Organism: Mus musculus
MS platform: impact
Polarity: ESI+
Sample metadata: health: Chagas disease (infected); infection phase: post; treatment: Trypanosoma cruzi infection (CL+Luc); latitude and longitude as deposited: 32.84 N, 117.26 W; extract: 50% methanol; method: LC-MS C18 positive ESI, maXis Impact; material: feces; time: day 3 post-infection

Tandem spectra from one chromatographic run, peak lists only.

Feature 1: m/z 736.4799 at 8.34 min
masses: [81.038, 87.051, 99.087, 103.046, 115.082, 117.099, 131.077, 157.110, 165.089, 175.138, 176.135, 186.129, 194.109, 215.147, 221.138, 233.182, 244.171, 255.168, 313.202, 331.214, 347.163, 371.248, 389.253, 390.262, 405.207, 447.295, 463.257, 505.333, 521.294, 563.374, 579.340, 637.382, 695.427, 696.427, 734.493, 736.481]
heights: [1, 1, 2, 3, 1, 5, 1, 4, 2, 5, 1, 2, 1, 2, 1, 3, 1, 1, 2, 1, 2, 1, 3, 1, 2, 2, 3, 2, 2, 1, 3, 2, 2, 1, 1, 100]

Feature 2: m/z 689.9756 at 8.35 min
masses: [87.051, 99.087, 103.046, 115.081, 117.097, 157.127, 161.089, 175.139, 176.141, 179.105, 186.129, 233.181, 291.220, 313.203, 317.164, 375.202, 389.251, 433.244, 434.244, 447.291, 491.281, 505.332, 549.326, 607.371, 608.377, 630.087, 663.451, 663.953, 665.409, 666.399, 686.455, 687.472]
heights: [23, 37, 46, 21, 69, 29, 14, 100, 16, 21, 22, 22, 23, 29, 13, 36, 25, 41, 16, 31, 53, 25, 35, 19, 14, 21, 38, 24, 31, 17, 29, 17]

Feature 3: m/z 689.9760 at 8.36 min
masses: [81.039, 87.052, 99.087, 103.046, 108.092, 115.082, 117.097, 157.111, 157.127, 161.086, 175.137, 177.117, 186.128, 233.181, 255.161, 313.202, 331.210, 371.245, 375.205, 389.258, 415.233, 433.247, 447.296, 491.283, 503.326, 505.335, 549.330, 550.331, 607.368, 608.376, 663.441, 663.960, 665.409, 666.411, 679.451, 686.458]
heights: [19, 26, 31, 47, 22, 19, 100, 19, 27, 14, 72, 15, 43, 48, 21, 39, 27, 14, 27, 54, 14, 47, 36, 32, 14, 19, 32, 25, 37, 18, 36, 23, 56, 18, 14, 40]

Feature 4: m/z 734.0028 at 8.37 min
masses: [87.051, 99.087, 103.047, 108.093, 117.096, 131.077, 133.092, 157.111, 175.139, 233.183, 289.129, 291.226, 313.206, 347.167, 389.252, 447.288, 521.301, 579.334, 637.380, 695.426, 707.480, 729.991, 730.496, 730.995, 731.491, 732.452]
heights: [11, 15, 15, 8, 22, 6, 7, 11, 25, 16, 6, 6, 6, 8, 10, 7, 6, 13, 7, 11, 8, 41, 100, 62, 7, 7]

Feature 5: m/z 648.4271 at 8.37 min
masses: [117.096, 131.077, 157.105, 233.180, 313.210, 389.252, 447.292, 461.283, 505.333, 586.052, 586.391, 586.728, 591.057, 612.415, 612.915, 613.419, 613.918, 619.406, 645.061, 645.419, 645.755, 646.038, 646.087, 646.410, 648.426]
heights: [5, 14, 5, 6, 4, 4, 4, 6, 4, 6, 12, 9, 4, 33, 22, 9, 5, 4, 5, 17, 11, 4, 14, 5, 100]

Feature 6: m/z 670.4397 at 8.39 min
masses: [81.039, 87.051, 99.087, 103.044, 108.092, 115.083, 117.097, 137.106, 157.128, 175.137, 186.108, 186.131, 233.179, 313.201, 331.210, 371.241, 389.215, 389.256, 447.257, 505.307, 564.342, 615.410, 615.748, 621.380, 641.449, 641.937, 642.444, 667.408, 670.442]
heights: [2, 2, 2, 2, 3, 3, 8, 2, 3, 6, 2, 3, 2, 2, 2, 2, 2, 2, 3, 3, 2, 2, 2, 3, 3, 3, 2, 1, 100]

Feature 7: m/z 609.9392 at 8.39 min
masses: [81.078, 99.088, 109.104, 117.098, 121.106, 123.125, 135.123, 149.141, 161.139, 163.153, 175.138, 177.169, 179.185, 189.168, 203.184, 205.199, 217.200, 219.216, 231.217, 241.196, 243.216, 257.230, 259.250, 285.261, 313.198, 331.213, 369.356, 370.358, 389.255, 447.293, 505.336, 525.287, 563.383, 606.383, 606.722, 607.391]
heights: [7, 7, 9, 19, 9, 8, 25, 10, 7, 8, 24, 8, 9, 9, 10, 20, 7, 8, 9, 7, 13, 11, 7, 11, 8, 8, 100, 33, 14, 18, 9, 13, 14, 13, 18, 10]

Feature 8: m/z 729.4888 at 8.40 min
masses: [87.052, 89.066, 99.087, 108.092, 115.082, 117.097, 131.076, 157.108, 157.130, 175.140, 177.117, 186.129, 233.178, 313.204, 331.216, 389.254, 391.229, 447.294, 449.275, 503.322, 507.329, 579.346, 623.395, 669.113, 681.438, 682.441, 692.459, 725.975, 726.453, 727.470, 729.490]
heights: [5, 3, 3, 2, 3, 9, 8, 3, 3, 9, 4, 3, 5, 4, 3, 6, 3, 3, 5, 2, 3, 2, 3, 2, 2, 3, 3, 6, 3, 2, 100]

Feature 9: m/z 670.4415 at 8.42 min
masses: [81.040, 87.052, 99.087, 117.061, 117.098, 157.112, 175.101, 175.138, 186.130, 233.179, 313.204, 331.213, 371.243, 389.214, 389.251, 390.249, 429.282, 447.258, 477.311, 487.321, 505.300, 506.306, 563.340, 564.347, 621.391, 641.441, 641.939, 642.437, 667.739, 670.440]
heights: [1, 1, 1, 2, 6, 2, 1, 2, 2, 1, 1, 2, 1, 2, 2, 1, 1, 3, 1, 1, 3, 1, 2, 1, 2, 2, 3, 2, 1, 100]

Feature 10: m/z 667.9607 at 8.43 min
masses: [87.051, 108.093, 117.061, 117.097, 157.114, 157.125, 175.101, 175.139, 176.140, 186.130, 215.144, 233.153, 233.178, 255.163, 291.222, 313.202, 331.174, 371.247, 389.220, 389.254, 447.260, 447.293, 448.263, 505.299, 506.298, 563.337, 610.399, 621.383, 641.437, 641.937, 664.457, 664.764, 665.099, 665.434, 665.770, 666.091]
heights: [18, 12, 24, 65, 14, 19, 9, 51, 13, 12, 10, 8, 16, 9, 10, 11, 10, 9, 20, 23, 30, 20, 9, 29, 9, 13, 9, 23, 36, 24, 19, 55, 100, 37, 31, 8]

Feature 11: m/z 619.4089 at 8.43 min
masses: [97.071, 117.096, 175.135, 389.256, 447.298, 461.275, 485.362, 505.331, 519.322, 561.706, 563.375, 583.345, 583.397, 583.896, 584.398, 584.902, 616.067, 616.400, 616.734, 617.074, 617.402, 619.404]
heights: [5, 9, 4, 5, 6, 4, 6, 5, 4, 4, 5, 6, 34, 19, 8, 4, 29, 50, 30, 22, 10, 100]

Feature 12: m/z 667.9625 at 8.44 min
masses: [87.051, 108.092, 117.061, 117.096, 157.109, 157.130, 166.134, 175.140, 177.121, 186.131, 233.144, 233.179, 313.169, 313.203, 331.172, 331.209, 371.246, 389.220, 447.260, 505.299, 506.304, 563.342, 610.074, 610.408, 621.387, 641.440, 641.936, 664.456, 664.765, 664.947, 665.102, 665.433, 665.766]
heights: [13, 14, 16, 42, 10, 11, 8, 41, 8, 11, 12, 25, 8, 18, 8, 16, 12, 21, 21, 20, 11, 16, 8, 9, 19, 37, 30, 16, 74, 10, 100, 48, 26]

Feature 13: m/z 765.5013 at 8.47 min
masses: [99.088, 103.046, 108.093, 115.082, 117.097, 157.109, 163.101, 165.089, 175.139, 176.144, 186.130, 215.151, 233.181, 255.165, 291.221, 313.202, 331.216, 347.171, 389.254, 405.214, 447.295, 448.296, 463.254, 464.259, 505.339, 521.298, 563.380, 579.339, 621.421, 637.376, 695.424, 696.418, 736.493, 753.457, 754.467, 765.501]
heights: [2, 1, 1, 2, 7, 3, 1, 1, 6, 1, 3, 1, 4, 1, 1, 2, 1, 1, 3, 2, 3, 1, 2, 1, 2, 2, 1, 3, 1, 3, 3, 1, 2, 3, 2, 100]

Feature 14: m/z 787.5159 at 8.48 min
masses: [87.051, 89.066, 99.088, 103.047, 115.082, 117.097, 131.075, 133.092, 157.110, 157.127, 158.080, 175.138, 177.121, 186.129, 215.163, 216.121, 233.179, 235.124, 273.192, 313.203, 331.221, 333.158, 389.252, 390.260, 391.198, 447.293, 449.238, 505.337, 507.280, 565.323, 623.361, 681.404, 682.411, 739.443, 740.445, 787.514]
heights: [2, 2, 2, 3, 1, 8, 2, 2, 3, 3, 3, 6, 1, 4, 1, 1, 4, 2, 2, 3, 2, 2, 5, 1, 2, 4, 2, 2, 2, 3, 4, 3, 1, 3, 1, 100]

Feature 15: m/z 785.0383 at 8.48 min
masses: [59.059, 87.051, 99.088, 103.046, 108.092, 115.082, 117.097, 137.112, 157.110, 157.126, 175.138, 186.131, 207.132, 215.148, 233.182, 235.118, 291.220, 313.201, 331.212, 333.156, 389.254, 391.204, 447.299, 449.243, 505.338, 565.324, 623.362, 624.371, 681.409, 739.446, 740.443, 758.501, 781.027, 781.528, 782.024, 782.530]
heights: [14, 12, 30, 21, 12, 33, 96, 19, 34, 45, 100, 42, 13, 25, 31, 19, 17, 23, 14, 23, 23, 13, 34, 19, 26, 20, 25, 12, 27, 29, 18, 17, 43, 89, 35, 15]

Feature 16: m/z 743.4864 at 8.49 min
masses: [87.051, 99.087, 103.045, 108.092, 115.081, 117.097, 147.070, 157.109, 157.129, 175.137, 177.119, 186.130, 205.108, 215.155, 233.178, 313.198, 331.211, 361.184, 389.253, 419.229, 429.290, 447.297, 477.269, 505.338, 535.308, 563.379, 593.353, 651.393, 652.397, 709.437, 710.441, 714.477, 715.004, 715.488, 743.487]
heights: [1, 1, 2, 1, 1, 3, 1, 2, 2, 6, 1, 4, 1, 1, 3, 1, 1, 2, 2, 2, 1, 3, 3, 2, 2, 1, 3, 3, 1, 3, 1, 1, 1, 1, 100]

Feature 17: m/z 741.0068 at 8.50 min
masses: [99.086, 103.047, 108.091, 115.082, 117.098, 137.114, 147.071, 157.110, 157.126, 175.138, 176.139, 186.130, 205.110, 233.180, 234.180, 291.217, 313.201, 331.210, 361.187, 371.242, 389.252, 419.230, 447.295, 477.264, 505.337, 535.315, 563.383, 593.347, 651.405, 652.403, 709.433, 710.436, 714.494, 737.488, 737.987, 738.481]
heights: [27, 40, 13, 24, 100, 14, 14, 21, 30, 66, 14, 43, 17, 49, 15, 15, 19, 16, 18, 21, 47, 17, 29, 23, 24, 38, 16, 23, 27, 12, 37, 13, 13, 36, 16, 12]

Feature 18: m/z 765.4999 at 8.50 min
masses: [81.039, 87.050, 99.088, 103.046, 115.082, 117.097, 133.091, 157.110, 175.138, 186.129, 215.153, 233.179, 244.170, 255.159, 291.219, 313.202, 331.213, 347.173, 389.255, 405.216, 429.290, 447.294, 448.300, 463.257, 505.335, 521.294, 522.306, 563.378, 579.332, 637.382, 695.424, 696.424, 753.468, 754.461, 763.507, 765.501]
heights: [1, 1, 3, 2, 2, 8, 1, 4, 6, 2, 1, 4, 2, 1, 1, 3, 1, 2, 3, 2, 1, 4, 1, 1, 2, 2, 1, 1, 2, 3, 3, 1, 4, 2, 1, 100]

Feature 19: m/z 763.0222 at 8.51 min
masses: [87.052, 99.088, 103.047, 108.092, 115.082, 117.097, 133.094, 157.127, 163.101, 175.138, 186.127, 215.151, 233.180, 255.160, 313.201, 331.209, 347.176, 371.240, 389.251, 405.212, 447.298, 448.303, 463.255, 487.330, 505.338, 521.298, 563.378, 579.345, 637.373, 695.420, 696.422, 753.465, 758.992, 759.510, 760.013, 760.471]
heights: [15, 31, 36, 12, 23, 100, 14, 51, 13, 77, 21, 12, 43, 13, 21, 18, 19, 13, 24, 18, 31, 12, 40, 12, 26, 27, 14, 27, 31, 38, 13, 22, 19, 61, 29, 11]

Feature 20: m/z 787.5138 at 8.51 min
masses: [87.052, 99.086, 103.046, 108.090, 115.080, 117.097, 118.101, 131.074, 133.090, 137.113, 157.112, 175.138, 177.118, 186.129, 233.180, 291.221, 313.204, 331.213, 333.152, 371.249, 389.254, 391.197, 404.161, 447.293, 505.334, 507.281, 563.379, 565.319, 621.420, 623.359, 681.398, 682.404, 739.448, 754.966, 785.514, 787.513]
heights: [2, 4, 2, 2, 2, 8, 3, 1, 2, 2, 4, 7, 1, 3, 5, 2, 2, 2, 2, 2, 5, 1, 1, 4, 3, 2, 1, 3, 1, 2, 3, 1, 3, 1, 1, 100]

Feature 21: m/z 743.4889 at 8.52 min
masses: [87.050, 99.087, 103.045, 108.092, 115.081, 117.097, 133.092, 147.071, 157.107, 157.127, 175.139, 177.119, 186.128, 233.180, 255.162, 313.203, 331.212, 361.186, 389.254, 419.230, 447.294, 477.272, 505.332, 535.315, 536.317, 563.373, 593.350, 651.387, 652.394, 709.440, 710.438, 714.484, 741.528, 743.487]
heights: [2, 2, 1, 1, 1, 6, 1, 2, 1, 2, 3, 1, 2, 2, 1, 2, 2, 1, 4, 3, 3, 2, 2, 3, 1, 1, 4, 3, 1, 2, 1, 1, 1, 100]

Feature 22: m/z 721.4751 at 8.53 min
masses: [81.039, 99.086, 103.046, 115.082, 117.097, 157.108, 157.127, 161.089, 175.138, 179.101, 186.129, 215.151, 233.179, 244.169, 255.156, 313.203, 317.163, 331.210, 371.241, 375.207, 389.253, 429.280, 433.242, 434.242, 447.296, 491.285, 505.335, 506.334, 549.320, 550.333, 607.368, 608.376, 665.416, 692.979, 718.123, 721.475]
heights: [1, 2, 3, 2, 4, 2, 2, 1, 3, 1, 2, 1, 2, 1, 1, 2, 1, 1, 2, 1, 3, 1, 3, 1, 2, 3, 1, 1, 2, 1, 2, 1, 3, 1, 1, 100]

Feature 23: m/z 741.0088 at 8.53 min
masses: [81.038, 99.088, 103.045, 108.093, 117.097, 137.112, 147.071, 157.111, 157.126, 172.095, 175.106, 175.137, 177.118, 186.129, 205.111, 233.180, 331.213, 343.173, 361.184, 371.244, 389.253, 419.228, 447.300, 477.271, 505.337, 535.310, 593.355, 651.398, 652.393, 709.441, 710.434, 714.981, 737.504, 738.000, 738.499]
heights: [20, 42, 43, 28, 100, 23, 26, 29, 38, 22, 18, 92, 20, 49, 26, 78, 29, 18, 44, 21, 60, 44, 38, 32, 34, 36, 33, 40, 26, 45, 19, 22, 74, 19, 26]

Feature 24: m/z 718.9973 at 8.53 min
masses: [87.051, 99.088, 103.044, 108.094, 115.081, 117.097, 137.111, 157.110, 157.128, 161.085, 166.133, 175.138, 176.141, 186.128, 215.147, 233.181, 244.169, 291.220, 313.202, 331.211, 375.201, 389.255, 390.257, 433.246, 447.296, 487.333, 491.285, 492.291, 505.334, 549.331, 563.376, 607.362, 608.373, 665.406, 692.964, 715.479]
heights: [22, 27, 46, 22, 16, 100, 15, 23, 54, 18, 13, 68, 15, 28, 11, 33, 11, 13, 29, 17, 23, 30, 15, 24, 25, 12, 35, 12, 27, 23, 13, 19, 11, 35, 16, 16]

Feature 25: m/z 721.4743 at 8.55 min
masses: [81.037, 87.052, 99.087, 103.045, 115.083, 117.097, 157.110, 161.085, 175.139, 179.101, 186.128, 215.149, 233.178, 313.199, 317.161, 331.209, 371.247, 375.199, 376.207, 389.254, 390.258, 429.290, 433.243, 447.289, 491.285, 505.333, 549.326, 563.378, 607.366, 621.422, 665.411, 666.409, 692.474, 718.458, 718.780, 721.474]
heights: [2, 2, 3, 3, 2, 6, 2, 2, 3, 1, 3, 1, 2, 2, 1, 1, 1, 2, 1, 3, 1, 1, 3, 3, 2, 2, 2, 1, 2, 1, 3, 1, 2, 2, 1, 100]

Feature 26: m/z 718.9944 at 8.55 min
masses: [87.052, 99.087, 101.102, 103.045, 115.082, 117.098, 157.110, 157.127, 161.086, 175.138, 176.144, 186.128, 233.178, 234.189, 255.161, 299.152, 313.206, 317.153, 331.212, 375.198, 376.205, 389.251, 390.259, 433.246, 447.296, 491.282, 505.335, 549.333, 607.368, 608.367, 665.411, 666.406, 692.470, 693.475, 715.494, 715.971]
heights: [29, 39, 16, 32, 31, 100, 32, 24, 20, 84, 17, 38, 51, 15, 24, 17, 28, 18, 27, 36, 20, 49, 17, 37, 43, 42, 34, 38, 61, 17, 29, 16, 31, 16, 26, 18]

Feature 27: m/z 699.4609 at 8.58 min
masses: [99.088, 108.092, 115.081, 117.061, 117.097, 133.091, 157.110, 157.129, 166.097, 175.099, 175.138, 186.115, 188.109, 215.145, 233.179, 313.201, 361.220, 389.221, 389.248, 447.264, 447.289, 487.324, 505.306, 563.342, 563.369, 621.389, 639.428, 670.456, 670.960, 671.452, 679.435, 681.437, 697.091, 697.435, 697.748, 699.461]
heights: [1, 1, 1, 2, 7, 1, 2, 2, 1, 2, 5, 1, 1, 2, 3, 2, 1, 3, 3, 2, 3, 1, 3, 2, 2, 2, 2, 2, 1, 1, 2, 1, 2, 2, 1, 100]

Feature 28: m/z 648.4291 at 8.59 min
masses: [87.053, 99.088, 115.083, 117.098, 131.078, 157.107, 175.137, 233.173, 255.165, 313.202, 331.210, 389.254, 403.235, 447.294, 461.279, 505.339, 519.319, 563.376, 590.724, 591.058, 612.414, 612.917, 613.425, 613.922, 621.424, 644.745, 645.081, 645.413, 645.746, 648.427]
heights: [2, 4, 2, 8, 5, 3, 7, 3, 3, 3, 4, 7, 2, 6, 3, 9, 3, 4, 5, 4, 26, 19, 6, 2, 3, 4, 16, 18, 4, 100]

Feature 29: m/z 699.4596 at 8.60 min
masses: [59.058, 87.051, 99.086, 108.093, 115.080, 117.062, 117.097, 118.100, 133.093, 157.109, 157.131, 175.138, 186.127, 233.180, 291.219, 313.202, 331.178, 331.211, 371.247, 389.221, 389.248, 447.258, 447.290, 448.265, 505.299, 506.304, 563.374, 621.387, 639.427, 670.458, 670.956, 671.451, 679.424, 697.086, 697.435, 699.460]
heights: [1, 1, 3, 1, 2, 3, 5, 1, 1, 2, 1, 3, 2, 2, 1, 1, 1, 2, 1, 3, 2, 3, 4, 1, 3, 1, 2, 3, 1, 3, 1, 1, 3, 1, 1, 100]

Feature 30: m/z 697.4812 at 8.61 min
masses: [99.086, 101.103, 115.081, 117.062, 117.097, 133.093, 144.082, 157.129, 175.137, 177.117, 186.128, 233.179, 313.201, 331.215, 371.242, 389.220, 389.250, 447.264, 447.291, 505.302, 505.344, 561.328, 563.334, 564.356, 621.393, 670.462, 670.957, 679.426, 694.439]
heights: [51, 17, 35, 42, 100, 44, 29, 25, 100, 23, 22, 40, 27, 17, 22, 52, 58, 42, 51, 32, 34, 17, 41, 16, 31, 65, 46, 38, 30]

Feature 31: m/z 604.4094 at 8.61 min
masses: [89.068, 117.098, 133.091, 144.082, 157.109, 157.128, 175.140, 188.108, 210.122, 233.180, 255.160, 331.210, 371.242, 375.224, 389.255, 437.234, 447.295, 462.290, 491.310, 495.283, 505.334, 520.318, 549.354, 553.314, 563.381, 564.387, 601.386, 604.405]
heights: [42, 64, 28, 24, 27, 26, 40, 24, 24, 26, 25, 29, 34, 33, 100, 43, 90, 39, 32, 44, 97, 24, 38, 41, 35, 28, 66, 56]

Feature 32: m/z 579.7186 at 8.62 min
masses: [99.087, 103.046, 117.096, 133.093, 157.110, 157.130, 175.142, 202.109, 233.181, 313.204, 314.205, 331.207, 363.164, 389.250, 393.212, 421.207, 447.291, 454.261, 487.332, 505.333, 537.298, 541.832, 563.374, 576.366, 576.712, 577.043, 577.277, 577.309, 577.383, 577.711, 578.049]
heights: [8, 9, 15, 7, 9, 9, 10, 7, 8, 14, 7, 10, 14, 27, 12, 10, 18, 6, 7, 22, 8, 6, 8, 8, 100, 94, 14, 13, 53, 29, 10]

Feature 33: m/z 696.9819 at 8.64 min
masses: [87.052, 99.088, 115.080, 117.060, 117.096, 133.090, 157.110, 157.126, 175.101, 175.138, 177.120, 186.125, 233.182, 313.201, 331.185, 331.215, 371.241, 389.220, 389.252, 429.292, 447.258, 447.296, 503.317, 505.299, 505.339, 563.342, 564.349, 621.388, 639.418, 670.463, 670.957, 671.465, 679.414, 680.431, 693.469, 695.437]
heights: [33, 19, 16, 32, 100, 14, 15, 15, 22, 78, 24, 24, 34, 14, 23, 18, 17, 45, 36, 16, 40, 30, 21, 46, 33, 39, 14, 61, 16, 34, 26, 17, 20, 24, 49, 27]

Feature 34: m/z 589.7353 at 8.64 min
masses: [89.066, 99.087, 115.081, 117.097, 133.091, 175.140, 233.179, 331.209, 349.185, 371.244, 382.233, 389.252, 390.255, 393.212, 411.251, 440.263, 447.295, 451.258, 469.800, 498.806, 505.334, 563.371, 567.333, 586.714]
heights: [35, 36, 44, 65, 71, 88, 37, 31, 32, 33, 26, 71, 30, 54, 49, 35, 100, 37, 30, 34, 63, 43, 44, 37]

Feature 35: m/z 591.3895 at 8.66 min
masses: [115.081, 117.097, 157.109, 175.138, 177.120, 233.185, 313.203, 331.209, 371.240, 382.230, 389.256, 393.213, 411.242, 440.269, 445.273, 447.296, 448.304, 451.261, 469.294, 477.313, 505.341, 509.289, 527.323, 564.385, 567.336, 585.384, 588.694, 589.040, 589.373, 591.389]
heights: [4, 13, 3, 8, 4, 4, 7, 6, 3, 3, 14, 5, 3, 3, 3, 11, 4, 3, 3, 3, 8, 4, 4, 3, 4, 3, 3, 4, 4, 100]

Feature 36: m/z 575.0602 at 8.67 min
masses: [89.067, 115.082, 117.098, 133.093, 166.094, 175.136, 233.179, 331.213, 349.185, 363.167, 371.241, 389.252, 394.225, 407.227, 418.255, 447.289, 465.270, 503.319, 505.339, 506.339, 523.308, 563.362, 564.363, 572.376, 573.362]
heights: [28, 27, 56, 55, 28, 45, 30, 57, 37, 29, 37, 81, 21, 23, 22, 100, 28, 23, 67, 25, 28, 28, 26, 30, 27]

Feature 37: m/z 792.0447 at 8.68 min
masses: [87.051, 99.086, 103.046, 115.082, 117.096, 133.094, 137.112, 157.109, 157.127, 165.088, 175.138, 186.131, 215.151, 233.180, 249.140, 313.203, 331.213, 371.244, 389.253, 405.211, 447.293, 463.255, 505.340, 521.283, 563.376, 579.335, 621.421, 637.381, 695.428, 696.425, 753.453, 754.474, 788.027, 788.535, 789.030, 792.039]
heights: [22, 28, 38, 31, 84, 19, 19, 37, 35, 17, 100, 52, 21, 59, 17, 24, 20, 16, 31, 43, 44, 33, 28, 17, 23, 27, 18, 21, 29, 19, 36, 25, 17, 41, 41, 16]

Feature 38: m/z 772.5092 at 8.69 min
masses: [87.052, 99.087, 103.045, 115.081, 117.097, 118.101, 147.071, 157.109, 175.139, 186.130, 215.150, 233.177, 255.162, 313.201, 331.210, 361.184, 371.247, 389.256, 390.254, 419.226, 447.295, 477.266, 505.337, 535.311, 563.379, 593.351, 594.357, 621.425, 651.396, 652.395, 679.466, 709.429, 767.480, 768.477, 769.484, 772.509]
heights: [1, 2, 2, 3, 7, 1, 1, 3, 4, 3, 2, 3, 1, 1, 1, 2, 1, 4, 1, 3, 4, 2, 3, 2, 1, 3, 1, 1, 2, 1, 1, 4, 3, 2, 1, 100]

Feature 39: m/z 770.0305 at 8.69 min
masses: [87.052, 99.088, 103.046, 115.081, 117.097, 133.094, 147.071, 157.110, 157.128, 159.144, 175.138, 186.128, 205.114, 215.164, 233.180, 255.162, 313.204, 331.214, 361.186, 389.253, 419.227, 447.294, 477.267, 505.332, 535.304, 563.375, 593.355, 651.394, 652.404, 709.438, 710.443, 737.500, 766.518, 767.021, 767.479, 768.487]
heights: [15, 21, 22, 23, 100, 15, 22, 42, 64, 13, 91, 39, 23, 14, 48, 15, 25, 27, 27, 45, 30, 31, 27, 26, 14, 17, 25, 36, 14, 37, 23, 13, 39, 19, 44, 20]

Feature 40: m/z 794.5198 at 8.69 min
masses: [99.086, 103.045, 115.083, 117.097, 157.108, 157.128, 175.138, 186.130, 215.150, 233.177, 234.183, 244.174, 255.161, 291.217, 313.206, 371.244, 389.256, 405.213, 447.300, 448.301, 463.253, 505.338, 506.337, 521.294, 563.380, 579.338, 621.420, 637.382, 638.387, 679.465, 695.419, 753.464, 791.497, 791.836, 792.175, 794.521]
heights: [2, 2, 2, 7, 4, 2, 7, 3, 2, 3, 1, 2, 1, 1, 1, 2, 4, 2, 3, 1, 3, 5, 1, 3, 2, 2, 1, 4, 1, 1, 3, 4, 1, 2, 1, 100]
